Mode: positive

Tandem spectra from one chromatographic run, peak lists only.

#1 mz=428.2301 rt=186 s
	89.059	11
	103.076	4
	141.024	4
	166.091	6
	177.111	5
	213.113	4
	231.081	4
	251.926	4
	287.073	7
	370.215	5
	389.005	5
	409.274	4
	425.728	7
	428.230	100

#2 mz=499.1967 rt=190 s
	151.043	21
	168.979	6
	169.045	7
	175.083	6
	199.072	8
	261.784	8
	345.058	7
	381.158	7
	415.156	8
	451.971	12
	465.257	10
	496.252	7
	497.178	11
	499.195	100

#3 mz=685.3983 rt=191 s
	194.046	8
	205.051	7
	212.917	10
	232.084	8
	337.912	8
	352.244	10
	382.016	8
	447.204	8
	448.980	7
	453.234	7
	512.468	8
	569.052	7
	589.945	8
	685.398	100

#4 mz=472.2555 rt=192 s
	87.045	8
	89.060	12
	133.085	16
	182.051	8
	188.101	7
	210.071	7
	227.067	9
	241.115	6
	274.075	8
	291.207	7
	392.103	9
	451.126	7
	469.252	12
	472.255	100

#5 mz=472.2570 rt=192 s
	183.016	5
	188.101	10
	232.125	7
	289.133	5
	290.174	5
	411.126	4
	428.239	6
	447.089	4
	457.204	5
	461.263	11
	469.250	14
	469.758	13
	470.281	6
	472.254	100

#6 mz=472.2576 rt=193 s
	137.016	8
	210.116	9
	243.066	5
	273.108	5
	285.098	6
	331.126	7
	348.047	5
	360.674	8
	361.680	5
	461.259	5
	469.214	6
	469.245	10
	469.755	9
	472.253	100

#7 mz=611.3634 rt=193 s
	183.044	7
	283.144	9
	313.090	7
	339.101	9
	355.070	7
	367.213	9
	397.201	8
	461.048	10
	549.185	7
	557.470	8
	568.239	7
	585.930	8
	609.282	14
	611.359	100

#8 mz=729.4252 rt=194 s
	111.074	6
	201.046	10
	239.993	6
	317.107	6
	323.999	8
	325.098	8
	372.025	8
	388.865	6
	409.224	10
	549.194	7
	635.592	8
	681.077	6
	689.197	6
	729.422	100

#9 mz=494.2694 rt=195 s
	133.086	9
	144.077	7
	150.087	6
	188.094	9
	198.991	6
	309.197	7
	333.151	6
	387.033	8
	411.270	6
	429.030	9
	491.216	6
	491.259	16
	492.201	7
	494.271	100

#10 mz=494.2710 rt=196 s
	167.069	4
	207.013	4
	210.117	5
	254.983	6
	297.106	4
	318.082	4
	375.204	4
	401.145	5
	423.126	5
	457.224	4
	491.265	15
	491.760	9
	492.256	6
	494.276	100

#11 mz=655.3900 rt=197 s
	275.719	5
	312.104	6
	316.943	5
	329.958	5
	333.000	6
	337.127	5
	347.961	6
	371.416	7
	389.153	8
	469.728	5
	544.184	5
	575.213	5
	615.193	5
	655.389	100

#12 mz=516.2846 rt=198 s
	133.084	9
	151.032	4
	166.091	11
	177.119	5
	188.105	5
	211.166	4
	269.078	4
	298.153	4
	298.181	6
	390.017	4
	513.280	19
	513.770	5
	513.808	8
	516.286	100

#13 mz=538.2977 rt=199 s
	89.069	5
	166.090	9
	189.021	5
	216.100	5
	228.121	6
	258.976	5
	272.119	5
	307.163	7
	308.977	6
	347.119	6
	351.088	6
	528.307	5
	535.809	8
	538.303	100

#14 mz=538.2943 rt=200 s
	155.099	3
	166.088	5
	180.074	3
	184.072	3
	189.047	3
	209.156	3
	249.129	3
	348.148	3
	422.229	3
	527.298	5
	527.804	8
	535.769	5
	536.326	4
	538.296	100

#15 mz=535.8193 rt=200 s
	153.099	42
	188.111	45
	232.124	100
	251.119	52
	254.140	58
	305.156	40
	307.679	40
	330.992	49
	371.082	45
	372.734	51
	405.096	38
	521.201	43
	527.311	45
	533.730	46

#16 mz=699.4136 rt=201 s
	163.032	9
	181.050	11
	345.089	10
	354.098	9
	422.086	14
	480.748	8
	590.149	9
	596.076	10
	622.028	19
	641.000	10
	644.015	21
	697.255	37
	697.366	11
	699.412	100

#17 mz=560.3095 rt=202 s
	160.076	7
	166.092	6
	177.111	7
	178.114	6
	207.030	9
	232.125	16
	240.106	6
	288.085	7
	349.205	7
	465.110	7
	506.171	7
	513.091	7
	557.303	8
	560.308	100

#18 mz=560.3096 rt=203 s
	155.100	6
	199.093	8
	254.139	12
	321.118	8
	336.952	6
	367.081	8
	388.188	8
	505.794	6
	528.516	6
	549.323	7
	553.282	6
	557.301	8
	558.294	6
	560.310	100

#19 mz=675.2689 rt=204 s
	143.081	15
	151.038	100
	152.041	19
	272.948	11
	310.028	12
	313.091	27
	314.095	13
	338.828	10
	463.257	11
	482.068	10
	503.128	10
	583.101	13
	608.576	10
	639.309	13

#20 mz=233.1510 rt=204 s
	99.044	7
	125.094	7
	155.939	10
	185.082	8
	197.085	10
	199.064	8
	201.082	9
	219.055	6
	233.154	100

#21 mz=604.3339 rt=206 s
	188.105	5
	205.922	5
	232.133	6
	235.150	4
	259.029	7
	259.179	6
	261.102	4
	335.171	4
	410.134	4
	552.181	5
	593.839	5
	595.363	5
	602.363	5
	604.334	100

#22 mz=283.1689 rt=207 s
	98.027	8
	107.047	100
	147.081	7
	189.123	18
	190.133	5
	198.148	8
	207.108	6
	209.116	6
	213.938	5
	222.062	9
	243.087	11
	250.973	8
	281.140	5
	283.171	53

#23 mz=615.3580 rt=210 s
	133.084	75
	205.022	58
	205.991	58
	245.926	73
	267.971	60
	269.942	100
	286.152	56
	290.937	58
	303.062	71
	316.164	67
	373.052	62
	435.975	60
	559.937	62
	613.791	69

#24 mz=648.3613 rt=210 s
	133.087	19
	177.103	11
	448.092	9
	449.200	9
	450.123	10
	471.248	10
	587.070	9
	637.381	12
	637.858	12
	645.022	29
	645.356	12
	646.000	12
	646.364	13
	648.360	100

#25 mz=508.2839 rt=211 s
	96.066	12
	133.079	15
	175.094	12
	221.042	11
	239.122	11
	276.073	15
	283.150	10
	286.940	10
	394.771	10
	411.097	9
	437.078	10
	479.179	9
	487.908	11
	508.285	100

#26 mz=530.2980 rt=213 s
	133.085	20
	155.097	9
	156.071	8
	164.103	8
	232.137	11
	233.083	10
	284.050	9
	285.030	11
	303.117	9
	430.221	9
	455.025	11
	490.780	10
	527.287	10
	530.296	100

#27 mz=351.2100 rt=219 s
	98.059	6
	127.146	6
	148.048	5
	153.083	5
	157.092	5
	247.930	9
	299.071	8
	311.065	7
	333.222	6
	334.178	6
	339.068	6
	349.155	9
	349.202	11
	351.212	100

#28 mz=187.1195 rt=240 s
	121.104	9
	143.995	7
	146.999	7
	153.040	6
	159.027	8
	160.087	7
	162.997	11
	164.121	9
	177.003	6
	182.018	7
	187.119	100

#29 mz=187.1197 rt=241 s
	84.959	7
	100.990	7
	105.933	6
	123.078	7
	163.005	5
	163.101	14
	165.007	7
	165.066	9
	173.082	7
	187.120	100

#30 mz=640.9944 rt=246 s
	124.080	68
	217.088	61
	236.920	59
	241.075	59
	252.100	63
	349.067	68
	389.034	71
	481.301	80
	510.162	85
	516.951	73
	517.997	100
	566.381	71
	567.345	83
	602.018	90

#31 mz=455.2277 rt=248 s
	176.155	8
	178.094	8
	195.100	8
	203.018	8
	235.958	8
	238.217	8
	261.057	13
	314.876	10
	335.050	8
	385.075	8
	391.168	10
	406.989	13
	453.236	12
	455.226	100

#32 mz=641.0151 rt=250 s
	114.054	32
	245.169	33
	247.949	39
	248.068	31
	353.145	36
	486.112	39
	547.581	35
	572.085	32
	574.864	64
	585.302	32
	602.023	100
	617.971	45
	635.398	40
	641.008	87

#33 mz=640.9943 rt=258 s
	171.114	68
	177.110	80
	192.141	78
	203.972	78
	211.135	66
	264.047	63
	324.940	71
	327.150	100
	339.380	63
	352.267	66
	586.668	88
	618.832	66
	622.028	78
	638.873	68

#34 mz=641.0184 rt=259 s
	80.055	73
	123.050	66
	277.982	100
	287.012	61
	289.955	68
	324.005	75
	331.043	66
	349.874	73
	424.336	66
	437.973	68
	472.415	68
	541.997	61
	582.027	68
	601.976	95

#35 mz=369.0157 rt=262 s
	153.051	63
	157.119	58
	174.958	50
	229.911	46
	243.950	65
	255.984	48
	269.942	50
	281.873	71
	336.020	62
	339.004	100
	348.996	83
	355.952	69
	360.010	50
	367.206	92

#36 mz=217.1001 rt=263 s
	93.067	6
	120.085	8
	123.064	5
	128.949	6
	152.969	5
	165.010	11
	194.006	5
	211.020	15
	213.926	7
	214.973	7
	215.087	5
	217.103	100

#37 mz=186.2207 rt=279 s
	97.063	5
	132.965	5
	145.000	11
	157.964	7
	163.115	8
	168.145	7
	174.065	11
	177.022	9
	180.015	17
	186.221	100

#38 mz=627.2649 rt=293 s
	227.134	15
	229.918	8
	289.945	7
	369.202	8
	395.971	9
	439.174	7
	542.014	8
	565.026	6
	573.855	7
	623.034	9
	624.033	100
	624.309	6
	625.024	6
	625.327	9

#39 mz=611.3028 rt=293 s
	169.091	10
	224.055	9
	264.156	11
	386.132	14
	408.007	12
	423.175	14
	423.203	16
	437.217	18
	488.113	10
	506.040	9
	568.078	9
	580.112	9
	609.325	10
	611.308	100

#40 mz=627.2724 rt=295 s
	213.105	8
	230.966	8
	245.930	8
	247.930	7
	348.824	9
	395.967	8
	425.049	9
	441.174	9
	525.090	8
	617.568	9
	623.032	12
	624.033	100
	624.106	11
	625.032	25

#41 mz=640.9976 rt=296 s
	177.112	33
	248.164	26
	332.962	26
	420.491	25
	441.209	24
	449.220	25
	520.840	26
	531.232	26
	596.014	35
	604.728	26
	637.353	28
	638.338	28
	639.264	31
	640.996	100

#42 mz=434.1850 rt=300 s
	91.055	8
	119.084	100
	120.089	14
	135.080	26
	175.043	9
	233.076	15
	236.090	13
	300.112	50
	303.123	8
	355.104	9
	367.149	49
	367.650	11
	368.151	9
	415.213	42

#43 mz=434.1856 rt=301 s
	99.046	6
	119.085	100
	120.089	10
	124.986	6
	135.078	39
	175.045	8
	233.073	21
	281.139	6
	300.114	25
	355.118	6
	367.146	21
	415.212	28
	416.207	7
	417.219	7

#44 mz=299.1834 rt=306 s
	77.000	9
	119.086	7
	123.076	5
	127.077	7
	133.096	6
	191.911	5
	211.172	7
	229.101	7
	264.104	11
	276.869	7
	278.181	6
	283.230	10
	289.056	6
	299.182	100

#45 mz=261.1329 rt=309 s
	98.987	46
	116.995	100
	142.954	68
	176.996	54
	191.091	59
	197.117	73
	209.113	44
	224.045	46
	234.146	49
	238.132	81
	240.997	73
	244.143	59
	245.029	98

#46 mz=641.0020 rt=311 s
	87.041	35
	173.119	35
	279.232	36
	379.902	43
	397.984	42
	449.448	43
	453.174	39
	463.246	36
	500.114	35
	500.334	42
	590.059	43
	612.861	35
	639.038	35
	641.008	100

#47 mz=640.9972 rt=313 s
	180.106	62
	210.893	62
	227.132	49
	239.148	60
	257.085	62
	284.028	51
	290.191	55
	291.007	55
	382.699	51
	439.268	53
	485.029	73
	549.062	53
	582.018	100
	637.347	82

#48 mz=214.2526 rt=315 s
	84.084	5
	125.061	7
	142.069	8
	169.952	5
	173.967	6
	183.002	7
	190.967	5
	209.147	8
	214.255	100

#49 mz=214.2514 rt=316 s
	84.962	7
	85.105	5
	125.996	5
	146.061	10
	149.124	7
	151.111	5
	181.042	7
	190.087	9
	194.978	7
	214.250	100

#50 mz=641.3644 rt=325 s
	89.061	61
	113.095	62
	125.096	48
	126.054	48
	171.100	70
	215.128	64
	227.128	100
	272.172	50
	404.167	59
	409.298	48
	582.008	64
	595.079	55
	602.027	89
	639.394	54

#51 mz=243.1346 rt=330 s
	93.070	5
	113.957	3
	118.941	6
	173.987	5
	203.034	3
	222.967	4
	225.185	7
	227.103	5
	233.005	7
	240.029	4
	243.137	100

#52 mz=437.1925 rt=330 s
	157.094	10
	174.090	9
	178.145	9
	182.030	8
	227.060	9
	241.066	12
	258.006	7
	260.173	8
	271.251	8
	278.923	9
	300.922	10
	339.140	7
	435.369	13
	437.188	100

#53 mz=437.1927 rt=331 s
	147.120	5
	157.097	7
	262.146	5
	277.945	4
	297.068	9
	325.960	5
	389.166	5
	393.194	5
	415.788	4
	417.262	5
	431.045	5
	435.321	13
	435.369	9
	437.197	100

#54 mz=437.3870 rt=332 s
	155.075	15
	157.098	38
	230.071	13
	244.134	13
	265.031	13
	275.206	15
	286.076	13
	320.980	13
	366.025	17
	408.207	23
	435.046	17
	435.313	52
	435.375	27
	437.387	100

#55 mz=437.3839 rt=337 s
	126.943	8
	135.081	8
	180.090	7
	183.113	8
	184.963	10
	200.096	9
	228.970	7
	248.956	10
	281.150	7
	304.064	9
	371.984	8
	435.246	9
	435.313	18
	437.384	100

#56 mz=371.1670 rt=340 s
	214.975	43
	225.023	60
	290.919	43
	297.907	52
	328.005	40
	339.706	52
	339.801	51
	348.667	52
	348.723	44
	349.009	100
	351.276	65
	354.790	56
	356.434	44
	369.260	48

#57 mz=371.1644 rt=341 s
	133.063	10
	170.998	10
	229.025	11
	246.999	11
	281.057	19
	288.994	12
	310.899	12
	330.171	12
	338.739	12
	338.996	12
	348.737	18
	349.002	16
	369.292	29
	371.164	100

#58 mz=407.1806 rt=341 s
	83.024	8
	149.011	6
	156.092	6
	232.993	5
	245.066	8
	313.137	6
	314.139	7
	314.939	7
	315.077	6
	330.790	5
	385.183	6
	389.268	5
	390.298	6
	407.183	100

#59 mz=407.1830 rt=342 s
	117.049	5
	124.012	7
	175.034	5
	267.211	10
	273.098	6
	301.023	8
	346.950	7
	363.131	9
	365.188	6
	371.348	9
	401.167	10
	405.175	8
	405.272	6
	407.181	100

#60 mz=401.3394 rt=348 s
	175.101	9
	249.080	10
	282.277	100
	283.289	14
	296.948	7
	335.970	6
	368.237	6
	369.006	8
	377.003	12
	378.995	9
	380.189	7
	388.027	9
	399.217	7
	399.306	13

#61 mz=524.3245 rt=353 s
	89.055	9
	177.111	7
	249.056	8
	249.089	9
	278.936	7
	307.260	16
	408.938	7
	439.773	9
	452.245	7
	457.139	7
	486.210	8
	521.317	11
	521.846	8
	524.327	100

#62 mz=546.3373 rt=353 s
	133.088	13
	159.126	10
	166.086	8
	232.125	10
	233.833	8
	307.188	8
	307.269	8
	494.035	15
	506.281	8
	511.263	9
	524.647	8
	526.689	11
	543.850	10
	546.337	100

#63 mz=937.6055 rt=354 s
	245.077	6
	300.934	5
	439.143	6
	559.955	4
	565.085	4
	585.583	4
	586.361	4
	601.134	5
	647.373	5
	650.064	4
	762.788	5
	835.470	4
	887.128	5
	937.608	100

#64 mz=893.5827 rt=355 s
	318.066	4
	439.205	4
	455.098	4
	542.589	5
	554.229	4
	560.696	3
	589.105	4
	629.333	4
	644.021	5
	709.212	4
	786.346	4
	890.610	4
	891.467	5
	893.579	100

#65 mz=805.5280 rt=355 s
	125.083	8
	164.098	7
	189.126	8
	246.140	8
	282.143	9
	443.302	9
	498.157	9
	602.981	7
	649.407	10
	691.432	7
	764.130	8
	803.367	9
	803.545	7
	805.531	100

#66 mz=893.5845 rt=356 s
	323.203	7
	339.185	7
	344.965	7
	385.184	8
	532.144	9
	562.939	8
	622.024	10
	693.197	12
	767.065	13
	779.464	8
	796.072	7
	807.571	7
	856.499	9
	893.584	100

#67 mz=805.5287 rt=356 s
	133.084	6
	206.944	5
	369.247	5
	436.936	5
	456.271	5
	522.046	10
	559.082	6
	656.455	6
	716.966	6
	743.712	6
	772.717	6
	777.745	5
	786.107	6
	805.525	100

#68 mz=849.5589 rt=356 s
	221.108	4
	305.022	4
	327.022	5
	397.182	4
	437.143	5
	471.200	4
	532.975	4
	550.214	4
	577.118	5
	609.563	5
	666.907	4
	717.967	5
	754.490	5
	849.551	100

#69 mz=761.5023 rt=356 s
	133.088	9
	189.084	7
	293.160	8
	326.851	7
	370.673	7
	392.151	7
	515.144	6
	552.261	7
	631.669	8
	701.783	9
	708.719	8
	716.380	10
	723.523	7
	761.501	100

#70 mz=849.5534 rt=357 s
	149.128	10
	161.133	6
	298.674	10
	316.006	7
	323.043	7
	349.056	10
	451.207	11
	538.126	7
	551.296	10
	598.659	7
	667.396	8
	689.292	7
	847.712	8
	849.550	100

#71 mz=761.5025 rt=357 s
	227.202	8
	295.980	8
	325.318	10
	352.179	9
	420.221	9
	454.870	9
	474.715	10
	519.168	9
	562.017	9
	591.383	10
	697.146	9
	723.266	9
	740.410	8
	761.499	100

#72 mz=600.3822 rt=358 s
	127.059	10
	240.971	15
	265.175	14
	352.939	10
	371.232	9
	421.057	9
	459.905	11
	496.196	10
	535.142	10
	558.541	10
	584.692	10
	597.888	11
	598.381	10
	600.379	100

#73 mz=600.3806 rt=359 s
	113.141	11
	124.078	8
	177.113	13
	231.052	10
	243.122	10
	243.162	11
	248.947	13
	251.160	9
	265.154	14
	408.983	10
	475.197	10
	505.332	11
	597.906	10
	600.377	100

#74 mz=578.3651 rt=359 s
	133.084	25
	147.084	10
	199.134	8
	208.114	8
	223.148	8
	277.011	8
	377.264	8
	397.045	9
	434.809	8
	483.277	9
	491.105	8
	575.872	16
	576.379	15
	578.363	100

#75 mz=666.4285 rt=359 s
	89.056	88
	133.084	67
	143.013	67
	145.072	64
	207.096	62
	270.028	88
	390.179	69
	398.763	67
	401.170	69
	446.695	100
	506.800	81
	523.147	83
	530.960	74
	622.038	62

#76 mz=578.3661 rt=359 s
	89.057	9
	133.083	10
	166.092	7
	177.110	9
	265.153	8
	508.233	5
	545.855	6
	567.118	5
	575.302	5
	575.371	6
	575.841	6
	575.905	7
	576.400	9
	578.363	100

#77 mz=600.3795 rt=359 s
	89.057	17
	111.121	11
	177.102	10
	207.048	10
	243.154	12
	323.061	11
	414.835	14
	437.092	10
	444.047	12
	577.151	11
	597.026	13
	597.360	10
	597.880	22
	600.384	100

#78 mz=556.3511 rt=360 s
	199.125	7
	209.042	7
	233.081	7
	255.154	7
	264.003	6
	408.043	5
	437.681	6
	473.300	9
	488.166	5
	499.304	5
	545.346	7
	553.346	18
	554.671	21
	556.349	100

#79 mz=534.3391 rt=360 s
	99.120	6
	164.104	7
	177.111	29
	179.122	8
	221.140	20
	263.130	6
	360.251	7
	385.179	9
	475.556	6
	509.812	8
	523.354	11
	531.341	9
	532.358	7
	534.342	100

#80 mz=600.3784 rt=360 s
	85.025	6
	85.101	8
	133.090	12
	137.138	10
	177.118	6
	254.139	9
	329.238	6
	343.203	6
	505.798	8
	597.383	10
	597.887	6
	598.401	6
	598.693	6
	600.377	100

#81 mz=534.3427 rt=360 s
	91.071	5
	133.085	14
	136.926	5
	155.100	6
	166.085	5
	177.110	5
	199.122	7
	225.022	5
	232.142	8
	295.070	5
	397.797	5
	460.516	8
	531.834	5
	534.340	100

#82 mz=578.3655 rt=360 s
	121.057	6
	134.089	7
	156.102	16
	159.093	6
	161.115	6
	177.113	14
	199.126	6
	414.456	8
	429.283	7
	517.232	7
	567.582	7
	575.358	18
	576.413	17
	578.364	100

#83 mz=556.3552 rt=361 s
	89.051	7
	177.112	10
	180.121	7
	188.103	8
	199.123	11
	232.134	7
	294.211	7
	352.017	7
	386.177	8
	439.751	7
	535.756	9
	552.993	8
	554.659	7
	556.352	100

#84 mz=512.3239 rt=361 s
	87.044	7
	163.046	8
	168.117	10
	175.109	9
	221.132	8
	243.151	17
	258.920	8
	265.164	7
	375.228	8
	408.141	9
	501.334	15
	509.320	19
	509.817	12
	512.320	100

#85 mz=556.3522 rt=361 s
	89.059	6
	99.120	7
	133.086	16
	177.110	12
	188.103	7
	210.143	8
	213.788	7
	221.142	10
	240.149	6
	272.201	6
	511.151	6
	553.842	7
	554.360	8
	556.353	100

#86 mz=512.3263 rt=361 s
	89.064	13
	102.064	7
	144.074	8
	166.091	8
	233.157	9
	243.155	6
	259.018	7
	316.222	7
	363.260	10
	425.058	7
	509.322	28
	509.841	8
	510.312	8
	512.326	100

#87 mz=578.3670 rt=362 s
	89.058	6
	99.115	8
	133.089	11
	338.236	8
	339.259	6
	418.095	6
	494.306	9
	567.361	6
	574.111	6
	575.320	9
	575.358	6
	575.868	17
	576.389	6
	578.365	100

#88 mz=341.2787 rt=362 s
	105.067	5
	114.053	25
	115.063	5
	131.080	100
	132.084	7
	133.091	4
	189.162	4
	212.215	4
	234.028	5
	301.134	4
	317.927	4
	339.188	4
	339.309	7
	341.282	65

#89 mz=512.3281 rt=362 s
	89.061	6
	155.098	6
	177.116	10
	249.011	6
	271.075	6
	283.082	7
	366.003	6
	458.219	8
	476.989	7
	477.181	6
	509.816	7
	509.845	6
	510.679	7
	512.326	100

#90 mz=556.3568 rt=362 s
	89.057	12
	124.077	7
	155.099	11
	177.114	18
	199.124	6
	383.220	7
	522.541	7
	525.464	9
	545.361	11
	553.346	9
	553.840	9
	553.877	10
	554.676	9
	556.351	100

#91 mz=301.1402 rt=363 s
	111.112	6
	137.093	8
	175.144	5
	239.151	7
	246.080	7
	257.210	8
	257.246	8
	262.125	9
	272.102	9
	277.173	11
	282.279	12
	284.178	6
	299.085	6
	301.138	100
